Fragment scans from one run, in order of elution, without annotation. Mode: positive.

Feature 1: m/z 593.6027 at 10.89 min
# dominant [over 25%]
593.5969 / 311.3161 / 310.3125
# intermediate [5 to 25%]
591.3624 / 590.4091 / 328.3468 / 327.3423 / 312.3185 / 310.2780 / 309.3274
# minor [up to 5%]
591.4124 / 590.5249 / 590.4554 / 337.1103 / 329.3329 / 294.9404 / 248.8909

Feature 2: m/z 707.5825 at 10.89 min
# dominant [over 25%]
707.5839 / 365.1363
# intermediate [5 to 25%]
705.8021 / 705.4832 / 704.9715 / 704.4655 / 447.2856 / 367.1423 / 366.1375 / 365.0784 / 337.1090 / 233.1745
# minor [up to 5%]
704.3531 / 704.2429 / 310.2731 / 244.1312 / 233.0760 / 117.0944

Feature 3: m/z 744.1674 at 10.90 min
# dominant [over 25%]
744.1666 / 742.5120 / 726.1611 / 725.8360 / 725.4974
# intermediate [5 to 25%]
741.5719 / 741.5002 / 740.6505 / 740.6008 / 740.5151 / 726.5121 / 725.7870 / 609.4827 / 327.2240 / 257.1646 / 200.1237 / 175.1377 / 87.0467

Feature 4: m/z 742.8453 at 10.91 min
# dominant [over 25%]
742.8456 / 741.1729 / 740.5952 / 739.5926 / 739.4747 / 726.1812 / 725.8312 / 725.4958 / 676.5869 / 609.4901 / 455.3120 / 337.1077 / 327.2232 / 317.2079 / 145.0880 / 117.0903 / 87.0440 / 81.0314

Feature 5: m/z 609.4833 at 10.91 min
# dominant [over 25%]
609.4813 / 327.2308
# intermediate [5 to 25%]
607.5764 / 607.4805 / 607.3546 / 593.2067 / 590.4040 / 540.9938 / 519.9590 / 440.9948 / 363.2160 / 337.1134 / 287.1868 / 284.2551 / 226.9158 / 215.1507 / 158.9611 / 99.0814

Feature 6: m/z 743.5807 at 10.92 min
# dominant [over 25%]
743.5833
# intermediate [5 to 25%]
741.5269 / 741.1874 / 740.5557 / 726.1674 / 725.8410 / 725.4969 / 327.2337 / 316.7002 / 309.2807 / 87.0444
# minor [up to 5%]
740.6096 / 726.8309 / 676.6133 / 287.6862 / 203.1247 / 117.0895 / 115.0747

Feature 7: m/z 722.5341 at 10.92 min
# dominant [over 25%]
679.4543 / 621.4182 / 563.3770 / 505.3375 / 467.3080 / 447.2924 / 438.2840 / 409.2719 / 363.9141 / 325.2204 / 286.8634 / 273.1879 / 267.1794 / 233.1768 / 215.1476 / 175.1329 / 117.0919 / 81.0322

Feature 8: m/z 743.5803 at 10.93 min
# dominant [over 25%]
743.5809
# intermediate [5 to 25%]
726.1650 / 725.8287 / 725.4958 / 87.0440
# minor [up to 5%]
741.9592 / 741.5373 / 741.5040 / 741.1861 / 740.6138 / 726.4982 / 310.2917 / 287.1846 / 229.1431 / 226.9555 / 200.1214 / 145.0842 / 115.0746

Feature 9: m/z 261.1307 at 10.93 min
# dominant [over 25%]
261.1308
# intermediate [5 to 25%]
90.9761
# minor [up to 5%]
220.1449

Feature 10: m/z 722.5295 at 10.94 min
# dominant [over 25%]
679.4639 / 621.4216 / 563.3788 / 525.3530 / 505.3392 / 496.8354 / 496.3258 / 467.3094 / 447.2962 / 438.2895 / 409.2706 / 389.2556 / 363.9169 / 325.2193 / 305.8729 / 267.1763 / 117.0895 / 99.0797

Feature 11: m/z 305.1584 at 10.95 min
# dominant [over 25%]
305.1574
# intermediate [5 to 25%]
90.9753
# minor [up to 5%]
303.1429 / 303.0903 / 280.7126 / 215.0478 / 212.2408 / 212.2068 / 173.1306 / 101.0702 / 92.8675 / 91.0529 / 80.9484

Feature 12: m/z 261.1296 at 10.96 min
# dominant [over 25%]
261.1299
# intermediate [5 to 25%]
90.9769
# minor [up to 5%]
238.8814 / 163.1286 / 133.9927 / 108.9872

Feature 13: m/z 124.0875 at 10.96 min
# dominant [over 25%]
124.0874
# minor [up to 5%]
83.0610

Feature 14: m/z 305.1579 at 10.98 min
# dominant [over 25%]
305.1585
# intermediate [5 to 25%]
303.1500
# minor [up to 5%]
303.1076 / 212.2409 / 158.9630 / 150.0656 / 91.0535 / 87.0419 / 80.9436

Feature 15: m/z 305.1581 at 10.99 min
# dominant [over 25%]
305.1573
# intermediate [5 to 25%]
212.2459
# minor [up to 5%]
303.1392 / 303.1009 / 276.9326 / 266.9816 / 264.1285 / 238.9050 / 233.0893 / 232.1349 / 216.9658 / 186.8864 / 113.0548

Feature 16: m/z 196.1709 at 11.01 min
# dominant [over 25%]
196.1693
# intermediate [5 to 25%]
155.1416 / 99.0799 / 85.0539
# minor [up to 5%]
155.0999 / 154.1617 / 136.0441 / 86.0492

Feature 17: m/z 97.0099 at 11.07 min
# dominant [over 25%]
97.0092
# intermediate [5 to 25%]
94.4955 / 88.0019 / 86.5058

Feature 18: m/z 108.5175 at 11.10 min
# dominant [over 25%]
96.0089 / 87.0046
# intermediate [5 to 25%]
106.9967 / 105.0138 / 99.0195 / 98.0169 / 97.9872 / 95.0119 / 90.9481 / 86.0068 / 79.0366
# minor [up to 5%]
97.9590 / 77.9982

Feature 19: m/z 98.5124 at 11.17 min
# dominant [over 25%]
96.0086 / 87.0052
# intermediate [5 to 25%]
97.0093 / 90.9475 / 87.0867
# minor [up to 5%]
96.1085 / 95.0125 / 88.0712 / 88.0046 / 86.8950 / 78.0007

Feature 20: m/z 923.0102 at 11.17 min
# dominant [over 25%]
923.0119 / 789.9906 / 677.9755
# intermediate [5 to 25%]
790.9893 / 678.9676 / 565.9640 / 545.9567 / 454.9353 / 453.9478 / 431.9471 / 341.9362 / 321.9312 / 250.9121 / 247.9326 / 245.9386
# minor [up to 5%]
433.9379 / 320.9192 / 299.9289

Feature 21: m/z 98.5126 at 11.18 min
# dominant [over 25%]
96.0097 / 87.0044
# intermediate [5 to 25%]
97.0102 / 95.0139 / 88.0051 / 86.0060 / 77.9984
# minor [up to 5%]
95.9842

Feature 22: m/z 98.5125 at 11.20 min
# dominant [over 25%]
96.0097 / 87.0043
# intermediate [5 to 25%]
97.0105 / 77.9985
# minor [up to 5%]
96.0557 / 95.0112 / 90.9485 / 89.0015 / 88.0051 / 87.0659

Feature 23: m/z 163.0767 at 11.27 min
# dominant [over 25%]
163.0754 / 105.0331
# intermediate [5 to 25%]
151.0526 / 145.0654 / 143.9720 / 141.9563 / 139.9854 / 135.0453 / 134.9443 / 133.9598 / 131.9570 / 121.0547 / 119.0201 / 118.9202 / 117.9767 / 113.9637 / 97.9910 / 77.0396

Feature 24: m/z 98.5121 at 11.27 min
# dominant [over 25%]
96.0088 / 87.0045
# intermediate [5 to 25%]
97.0074 / 95.0115
# minor [up to 5%]
92.0852 / 89.9401

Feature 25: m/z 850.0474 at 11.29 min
# dominant [over 25%]
850.0530 / 807.9960
# intermediate [5 to 25%]
809.0030 / 807.9211 / 800.0653 / 774.4917 / 754.5904 / 675.9757 / 657.0593 / 308.9633 / 246.9222 / 245.9389 / 105.0343
# minor [up to 5%]
798.0663 / 773.9637 / 547.9285 / 448.7177 / 183.9566

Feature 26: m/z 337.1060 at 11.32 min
# dominant [over 25%]
337.1057
# intermediate [5 to 25%]
330.8470 / 296.8666 / 268.8934 / 250.8809 / 98.9857
# minor [up to 5%]
331.8430 / 324.8528 / 319.8851 / 314.8789 / 312.8329 / 311.7787 / 309.1437 / 300.8761 / 294.9450 / 285.9042 / 273.8630 / 123.0785

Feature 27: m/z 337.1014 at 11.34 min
# dominant [over 25%]
337.1046
# intermediate [5 to 25%]
330.8459 / 250.8822 / 98.9850
# minor [up to 5%]
332.8931 / 332.8491 / 327.8572 / 316.3947 / 312.8382 / 309.8697 / 302.3562 / 298.8971 / 285.9050 / 268.8891 / 234.9032 / 232.8684 / 174.9831 / 98.9699

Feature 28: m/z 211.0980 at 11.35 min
# dominant [over 25%]
149.0602 / 105.0323
# intermediate [5 to 25%]
211.1010 / 206.9354 / 193.9270 / 191.9371 / 190.9283 / 188.9269 / 172.9211 / 170.9127 / 167.1457 / 154.9432 / 150.0611 / 149.0384 / 149.0065 / 148.8682 / 114.0687 / 112.1097

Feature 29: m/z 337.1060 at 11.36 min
# dominant [over 25%]
337.1050
# intermediate [5 to 25%]
330.8470
# minor [up to 5%]
335.0615 / 332.8481 / 314.8706 / 312.8257 / 311.8655 / 296.8950 / 296.3585 / 295.8810 / 293.9036 / 288.8895 / 260.8343 / 252.8290 / 250.8793 / 237.7829 / 209.0235 / 98.9866

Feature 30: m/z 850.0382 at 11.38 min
# dominant [over 25%]
850.0481 / 808.0046
# intermediate [5 to 25%]
809.0084 / 721.6398 / 675.9702 / 319.9342 / 249.0501 / 246.9183 / 245.9367
# minor [up to 5%]
773.8589 / 772.6530 / 762.6465 / 723.0858 / 431.9480 / 340.9258 / 338.1164 / 320.9177 / 163.0748

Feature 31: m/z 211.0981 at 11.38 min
# dominant [over 25%]
149.0604 / 105.0336
# intermediate [5 to 25%]
197.0067 / 195.1213 / 193.9331 / 189.1320 / 188.9256 / 186.9242 / 180.9079 / 176.9737 / 170.9088 / 152.9047 / 151.0389 / 150.0546 / 127.9640 / 109.1034 / 97.9904 / 87.0359

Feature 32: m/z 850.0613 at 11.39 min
# dominant [over 25%]
808.9923 / 808.0042
# intermediate [5 to 25%]
809.3817 / 808.9266 / 807.8937 / 786.4166 / 723.1152 / 675.9777 / 655.9730 / 648.9115 / 626.7980 / 506.7640 / 339.9434 / 320.8694 / 299.9091 / 297.1604 / 220.9621 / 192.9552

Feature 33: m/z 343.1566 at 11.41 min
# dominant [over 25%]
163.0757 / 105.0331
# intermediate [5 to 25%]
164.0822
# minor [up to 5%]
339.9975 / 338.3597 / 336.8611 / 320.3482 / 307.8737 / 306.8585 / 300.8928 / 299.3032 / 296.3688 / 293.1879 / 290.8643 / 286.8627 / 259.1904 / 162.9724 / 132.0888

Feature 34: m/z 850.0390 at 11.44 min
# dominant [over 25%]
850.0486 / 808.0020
# intermediate [5 to 25%]
809.0029 / 676.9641 / 675.9696 / 615.6415 / 431.9523 / 355.0027 / 348.9738 / 319.9321 / 228.9149
# minor [up to 5%]
741.3816 / 692.6147 / 633.5595 / 543.9780 / 266.9220 / 255.9875 / 194.9786

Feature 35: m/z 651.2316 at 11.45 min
# dominant [over 25%]
337.1056
# intermediate [5 to 25%]
628.6626 / 610.8600 / 605.3956 / 591.8197 / 537.3698 / 535.8793 / 339.1124 / 338.1041 / 297.2719
# minor [up to 5%]
630.7145 / 607.5189 / 590.2775 / 518.5753 / 466.7591 / 458.8376 / 354.8810 / 352.8206

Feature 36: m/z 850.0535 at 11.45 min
# dominant [over 25%]
850.0461 / 809.0027 / 807.9963
# intermediate [5 to 25%]
810.0361 / 807.9024 / 751.6581 / 675.9824 / 655.9746 / 653.6575 / 640.6637 / 592.9808 / 589.8660 / 583.9628 / 563.9702 / 543.9708 / 523.9775 / 245.9386 / 105.0349

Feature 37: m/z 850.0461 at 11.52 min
# dominant [over 25%]
850.0494 / 808.0004
# intermediate [5 to 25%]
809.0005 / 733.8198 / 702.3276 / 694.0129 / 675.9835 / 602.6542 / 592.6057 / 565.8781 / 563.9602 / 506.5886 / 471.9615 / 340.9369 / 299.9347
# minor [up to 5%]
790.0076 / 627.8495 / 614.8775

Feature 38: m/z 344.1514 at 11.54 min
# dominant [over 25%]
163.0759
# intermediate [5 to 25%]
164.0764 / 105.0343

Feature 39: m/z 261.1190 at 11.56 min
# dominant [over 25%]
239.9459 / 238.9250 / 231.9404 / 231.8259 / 207.1321 / 205.1133 / 197.0158 / 185.7898 / 183.1328 / 176.9175 / 157.9878 / 145.9066 / 143.1042 / 142.0335 / 105.0332 / 88.9682

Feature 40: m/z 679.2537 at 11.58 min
# dominant [over 25%]
365.1353 / 337.1051
# intermediate [5 to 25%]
629.3563 / 610.9950 / 597.9452 / 596.7525 / 575.3494 / 530.3836 / 527.6608 / 475.1624 / 426.7967 / 366.1495 / 338.1127 / 197.0100 / 171.1769 / 163.0776 / 149.0609 / 105.0330

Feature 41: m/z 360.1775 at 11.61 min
# dominant [over 25%]
163.0761
# intermediate [5 to 25%]
349.8977 / 347.4026 / 332.8820 / 320.8601 / 314.8728 / 291.0271 / 285.8968 / 105.0313
# minor [up to 5%]
336.8626 / 329.8164 / 319.8921 / 295.8661 / 294.8335 / 208.9746 / 192.9556 / 164.0483 / 98.9872

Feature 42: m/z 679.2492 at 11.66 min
# dominant [over 25%]
365.1383 / 337.1043
# intermediate [5 to 25%]
648.6321 / 566.4719 / 565.7059 / 549.6154 / 506.6823 / 446.8838 / 386.8090 / 385.3152 / 367.1463 / 366.1376 / 366.0854 / 365.1047 / 364.7980 / 338.1020 / 337.0694 / 149.1971

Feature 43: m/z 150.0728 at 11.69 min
# dominant [over 25%]
105.0341
# intermediate [5 to 25%]
145.0498 / 144.9816 / 144.0382 / 139.9864 / 132.0065 / 131.9325 / 128.0195 / 127.9957 / 115.0130 / 106.0369 / 99.8504 / 89.9342

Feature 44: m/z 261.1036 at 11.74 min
# dominant [over 25%]
249.0486 / 244.9372 / 241.2420 / 237.9072 / 237.0109 / 220.9223 / 216.9246 / 214.9363 / 206.9148 / 204.0612 / 197.0179 / 196.0139 / 188.1411 / 177.9584 / 125.0874 / 118.9186

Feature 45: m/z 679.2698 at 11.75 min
# dominant [over 25%]
365.1372 / 337.1072
# intermediate [5 to 25%]
633.7944 / 587.7484 / 582.4127 / 572.8997 / 537.8412 / 476.6841 / 466.9764 / 421.0060 / 420.8077 / 367.1347 / 366.1386 / 338.1106 / 335.2023 / 170.0577 / 149.0647 / 91.0702

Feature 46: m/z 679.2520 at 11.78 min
# dominant [over 25%]
365.1325 / 337.1043
# intermediate [5 to 25%]
642.0256 / 633.1866 / 602.9069 / 569.1139 / 558.6366 / 553.6740 / 467.0222 / 424.7650 / 402.8526 / 395.9040 / 385.9864 / 384.7661 / 381.7880 / 366.1507 / 348.7799 / 334.8963

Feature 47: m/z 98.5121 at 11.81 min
# dominant [over 25%]
96.0098 / 87.0044
# intermediate [5 to 25%]
95.0101
# minor [up to 5%]
86.0063

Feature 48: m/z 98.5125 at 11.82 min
# dominant [over 25%]
96.0095 / 87.0042
# intermediate [5 to 25%]
97.0108 / 96.9956 / 95.0094 / 90.9479 / 78.0004

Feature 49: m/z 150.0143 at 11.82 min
# dominant [over 25%]
132.0020 / 105.0338
# intermediate [5 to 25%]
150.0168 / 126.9735

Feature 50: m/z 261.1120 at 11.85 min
# dominant [over 25%]
237.8776 / 232.9232 / 220.9482 / 219.9344 / 190.9620 / 165.1261 / 161.1335 / 147.1162 / 117.0006 / 111.0830 / 85.9641

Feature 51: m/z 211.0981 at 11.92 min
# dominant [over 25%]
149.0583 / 105.0338
# intermediate [5 to 25%]
193.9306 / 188.9254 / 175.1485 / 175.1061 / 150.0638
# minor [up to 5%]
211.1012 / 200.0268 / 197.9903 / 195.0924 / 188.9547 / 170.9167 / 165.0830 / 151.0674 / 77.0374

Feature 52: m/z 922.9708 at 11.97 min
# dominant [over 25%]
789.9872 / 677.9750 / 565.9631 / 321.9297 / 247.9321
# intermediate [5 to 25%]
790.9921 / 678.9790 / 675.9771 / 657.9670 / 563.9673 / 453.9515 / 433.9490 / 342.9218 / 319.9324 / 250.9118 / 248.9173 / 245.9368 / 229.9213

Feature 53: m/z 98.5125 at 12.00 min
# dominant [over 25%]
96.0080 / 87.0037
# intermediate [5 to 25%]
97.0094 / 96.0628 / 90.9343 / 82.9976 / 81.9375 / 78.0006 / 74.9548

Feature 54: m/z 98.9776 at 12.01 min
# dominant [over 25%]
96.0096 / 87.0048 / 77.9998
# intermediate [5 to 25%]
97.0100 / 95.0099 / 90.9494 / 88.9517 / 87.9989

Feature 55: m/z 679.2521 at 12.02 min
# dominant [over 25%]
366.1408 / 365.1381 / 337.1030
# intermediate [5 to 25%]
600.7424 / 582.7073 / 559.3371 / 339.0959 / 338.1105 / 337.8569 / 337.0479 / 223.0635 / 195.9657 / 164.0798 / 105.0301
# minor [up to 5%]
598.4500 / 442.7596 / 367.1329 / 149.0629

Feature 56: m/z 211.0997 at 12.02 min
# dominant [over 25%]
149.0600 / 105.0337
# intermediate [5 to 25%]
188.9235 / 176.9946 / 144.0000 / 113.0636 / 106.0719 / 89.0627
# minor [up to 5%]
193.1265 / 170.9151 / 148.9541 / 124.0851 / 106.0372 / 99.1200

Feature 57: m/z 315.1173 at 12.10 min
# dominant [over 25%]
149.0602
# intermediate [5 to 25%]
150.0640 / 105.0346

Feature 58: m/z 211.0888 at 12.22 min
# dominant [over 25%]
149.0590 / 105.0342
# intermediate [5 to 25%]
204.9818 / 200.9821 / 188.9298 / 186.9721 / 179.1177 / 170.9120 / 163.0051 / 149.0360 / 125.9876 / 121.1014
# minor [up to 5%]
179.0587 / 150.0622

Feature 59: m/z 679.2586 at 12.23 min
# dominant [over 25%]
366.1425 / 365.1377 / 338.1092 / 337.1054
# intermediate [5 to 25%]
620.8219 / 613.0678 / 586.7433 / 585.8135 / 577.5364 / 530.8120 / 516.5125 / 477.8753 / 435.0359 / 341.0847 / 307.8133 / 265.0148 / 259.0457 / 163.0822

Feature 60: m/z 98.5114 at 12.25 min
# dominant [over 25%]
96.0091 / 87.0052 / 80.9734

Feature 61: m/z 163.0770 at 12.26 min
# dominant [over 25%]
163.0780 / 105.0318
# intermediate [5 to 25%]
159.9722 / 143.9547 / 122.0992 / 115.9402 / 106.0370

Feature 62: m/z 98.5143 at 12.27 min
# dominant [over 25%]
96.0103 / 87.0040
# intermediate [5 to 25%]
95.0092 / 90.9483 / 87.9954

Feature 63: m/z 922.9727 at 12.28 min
# dominant [over 25%]
789.9914 / 677.9771 / 565.9618 / 247.9338
# intermediate [5 to 25%]
790.9918 / 678.9698 / 566.9495 / 563.9691 / 545.9559 / 543.9615 / 453.9481 / 433.9438 / 321.9278 / 319.9362 / 299.9246 / 250.9156 / 245.9379 / 229.9240

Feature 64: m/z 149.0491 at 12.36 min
# dominant [over 25%]
105.0332
# intermediate [5 to 25%]
126.9722 / 77.0404

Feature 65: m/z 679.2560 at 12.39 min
# dominant [over 25%]
365.1349 / 337.1037
# intermediate [5 to 25%]
676.9580 / 616.3042 / 517.7847 / 479.4189 / 366.1393 / 338.1088 / 254.8250 / 215.0386
# minor [up to 5%]
625.7450 / 569.7234 / 550.4127 / 531.0447 / 501.6035 / 367.1472 / 229.9284 / 105.0189

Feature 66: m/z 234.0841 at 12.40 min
# dominant [over 25%]
234.0853 / 222.1792 / 216.9078 / 211.9411 / 211.2606 / 188.9256 / 130.0617 / 105.0341
# intermediate [5 to 25%]
229.9423 / 224.9826 / 211.0330 / 209.0662 / 207.0578 / 190.9094 / 180.9133 / 180.0070 / 170.9212

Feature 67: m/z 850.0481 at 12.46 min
# dominant [over 25%]
850.0363 / 807.9949
# intermediate [5 to 25%]
808.9911 / 723.2043 / 718.6672 / 693.9911 / 675.9877 / 655.9844 / 639.4463 / 636.7078 / 574.0209 / 552.9991 / 534.1828 / 451.3022 / 429.1768 / 262.9292 / 245.9334 / 105.0327

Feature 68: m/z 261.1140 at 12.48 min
# dominant [over 25%]
261.1112
# intermediate [5 to 25%]
259.1443 / 256.9424 / 249.0548 / 237.0805 / 227.1574 / 207.0988 / 198.9407 / 168.9203 / 151.0522 / 117.0726 / 84.9593 / 75.0887

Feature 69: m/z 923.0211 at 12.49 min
# dominant [over 25%]
923.0140 / 789.9905 / 677.9756
# intermediate [5 to 25%]
790.9957 / 657.9741 / 565.9609 / 453.9457 / 433.9476 / 341.9383 / 321.9301 / 247.9307 / 229.9212
# minor [up to 5%]
678.9866 / 675.9776 / 545.9568 / 431.9515 / 250.9136 / 245.9381

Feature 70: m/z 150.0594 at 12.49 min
# dominant [over 25%]
146.9560 / 106.0379 / 105.0323 / 97.9902
# intermediate [5 to 25%]
131.0486 / 88.0131

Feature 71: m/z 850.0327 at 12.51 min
# dominant [over 25%]
850.0424 / 808.0052
# intermediate [5 to 25%]
846.5120 / 821.5959 / 809.0079 / 791.3735 / 744.5459 / 728.2111 / 685.8460 / 604.6559 / 543.9602 / 541.2600 / 510.9153 / 388.8489 / 361.9118 / 348.9854 / 329.9749 / 105.0327

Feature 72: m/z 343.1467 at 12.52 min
# dominant [over 25%]
163.0754
# intermediate [5 to 25%]
164.0790 / 105.0330
# minor [up to 5%]
318.0101 / 209.1003 / 197.0126 / 154.9406

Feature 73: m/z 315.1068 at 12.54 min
# dominant [over 25%]
149.0600
# intermediate [5 to 25%]
150.0622 / 105.0328

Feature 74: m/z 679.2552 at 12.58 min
# dominant [over 25%]
365.1380 / 338.1043 / 337.1030
# intermediate [5 to 25%]
637.4352 / 637.0610 / 601.6551 / 596.8666 / 551.5296 / 543.1465 / 538.9603 / 529.9081 / 518.4581 / 426.3475 / 394.7185 / 366.1482 / 323.0945 / 282.7833 / 278.7868

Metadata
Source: Homo sapiens
Mass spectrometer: maXis
Preparation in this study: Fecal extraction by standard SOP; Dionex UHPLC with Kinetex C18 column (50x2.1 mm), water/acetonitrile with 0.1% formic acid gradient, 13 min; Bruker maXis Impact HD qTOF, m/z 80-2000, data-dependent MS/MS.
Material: feces
Dataset: Danone fermentation study
Accession: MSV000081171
